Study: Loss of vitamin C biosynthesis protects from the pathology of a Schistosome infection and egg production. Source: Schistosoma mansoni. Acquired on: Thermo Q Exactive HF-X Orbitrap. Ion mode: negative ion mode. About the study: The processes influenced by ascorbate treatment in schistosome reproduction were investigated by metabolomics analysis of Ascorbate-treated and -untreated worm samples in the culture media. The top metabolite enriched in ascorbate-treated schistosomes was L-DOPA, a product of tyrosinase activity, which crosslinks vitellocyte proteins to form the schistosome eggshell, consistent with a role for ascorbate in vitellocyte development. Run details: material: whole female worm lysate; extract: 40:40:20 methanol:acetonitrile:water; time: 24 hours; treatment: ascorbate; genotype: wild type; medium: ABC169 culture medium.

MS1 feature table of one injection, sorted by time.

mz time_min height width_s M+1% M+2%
160.062 1.94 4.5e5 17 - -
844.608 1.94 4.4e5 53 62 -
169.098 1.94 4.1e5 23 - -
90.986 1.94 3.1e5 12 - -
199.007 1.94 2.7e5 42 - -
168.050 1.94 2.3e5 14 - -
338.240 1.94 2.2e5 42 - -
138.987 1.94 2.1e5 16 - -
179.012 1.94 1.5e5 11 - -
237.092 1.96 7.8e5 22 - -
178.051 1.96 7.0e5 26 - -
169.017 1.96 5.3e5 27 - -
299.027 1.96 3.5e5 12 - -
203.104 1.96 3.1e5 18 - -
199.072 1.96 3.0e5 18 - -
225.088 1.96 2.9e5 16 - -
110.993 1.96 2.9e5 17 - -
94.997 1.96 2.8e5 11 - -
109.942 1.96 2.8e5 42 - -
435.252 1.96 2.7e5 9 - -
843.559 1.96 2.7e5 15 - -
123.012 1.96 2.6e5 15 - -
258.146 1.96 2.4e5 16 - -
870.586 1.96 2.4e5 22 81 -
173.957 1.96 2.4e5 15 - -
170.997 1.96 2.1e5 19 - -
214.988 1.96 2.1e5 11 - -
175.038 1.96 2.1e5 9 - -
237.125 1.96 1.9e5 23 - -
91.055 1.96 1.9e5 10 - -
793.558 1.96 1.4e5 9 - -
149.001 1.98 1.6e6 20 - -
217.048 1.98 9.6e5 35 - -
122.025 1.98 4.2e5 39 - -
295.226 1.98 2.6e5 12 - -
232.925 1.98 2.4e5 18 - -
790.560 1.98 2.3e5 52 - -
212.060 1.98 2.3e5 18 - -
221.801 1.98 2.2e5 16 - -
335.190 1.98 2.0e5 23 - -
294.183 1.98 1.7e5 11 - -
255.259 1.98 1.6e5 16 - -
417.156 1.98 1.6e5 7 - -
253.015 1.98 1.5e5 9 - -
140.986 1.98 1.4e5 32 - -
176.093 2.00 2.1e6 48 - -
337.236 2.00 1.1e6 29 - -
149.024 2.00 7.3e5 23 - -
248.080 2.00 6.9e5 27 32 -
233.105 2.00 6.1e5 27 - -
203.002 2.00 5.4e5 18 - -
600.323 2.00 4.9e5 20 - -
365.267 2.00 4.8e5 31 - -
135.049 2.00 4.7e5 10 - -
413.267 2.00 3.9e5 29 - -
121.041 2.00 3.7e5 26 - -
196.065 2.00 3.5e5 31 - -
385.179 2.00 3.4e5 14 - -
436.283 2.00 3.2e5 18 - -
167.020 2.00 2.9e5 12 - -
916.607 2.00 2.7e5 20 - -
173.093 2.00 2.7e5 17 - -
363.221 2.00 2.7e5 16 - -
886.554 2.00 2.6e5 17 - -
321.211 2.00 2.3e5 44 - -
187.061 2.00 2.2e5 36 - -
571.289 2.00 1.7e5 12 - -
97.029 2.00 1.4e5 7 - -
792.576 2.00 1.4e5 24 - -
351.221 2.02 1.7e6 44 17 -
95.980 2.02 8.4e5 19 - -
240.970 2.02 6.2e5 49 - -
465.304 2.02 6.1e5 41 - -
96.977 2.02 4.4e5 12 - -
283.352 2.02 4.1e5 20 - -
130.087 2.02 3.9e5 29 - -
231.135 2.02 3.6e5 18 - -
346.133 2.02 3.2e5 34 - -
242.967 2.02 3.2e5 49 - -
122.022 2.02 3.2e5 19 - -
293.080 2.02 2.9e5 25 - -
329.176 2.02 2.4e5 18 - -
244.965 2.02 2.3e5 25 - -
120.996 2.02 2.2e5 34 - -
257.212 2.02 2.2e5 34 - -
256.313 2.02 2.2e5 49 - -
213.038 2.02 2.0e5 25 - -
461.182 2.02 1.8e5 8 - -
331.192 2.02 1.6e5 8 - -
157.006 2.02 1.5e5 9 - -
246.024 2.02 1.4e5 12 - -
313.239 2.02 1.4e5 8 - -
355.045 2.03 2.1e5 20 - -
256.989 2.03 1.9e5 17 - -
466.321 2.03 1.6e5 29 - -
353.210 2.05 2.9e5 40 - -
233.022 2.05 2.8e5 40 - -
94.964 2.05 2.3e5 31 - -
138.941 2.05 1.4e5 22 - -
139.938 2.07 4.2e5 48 - -
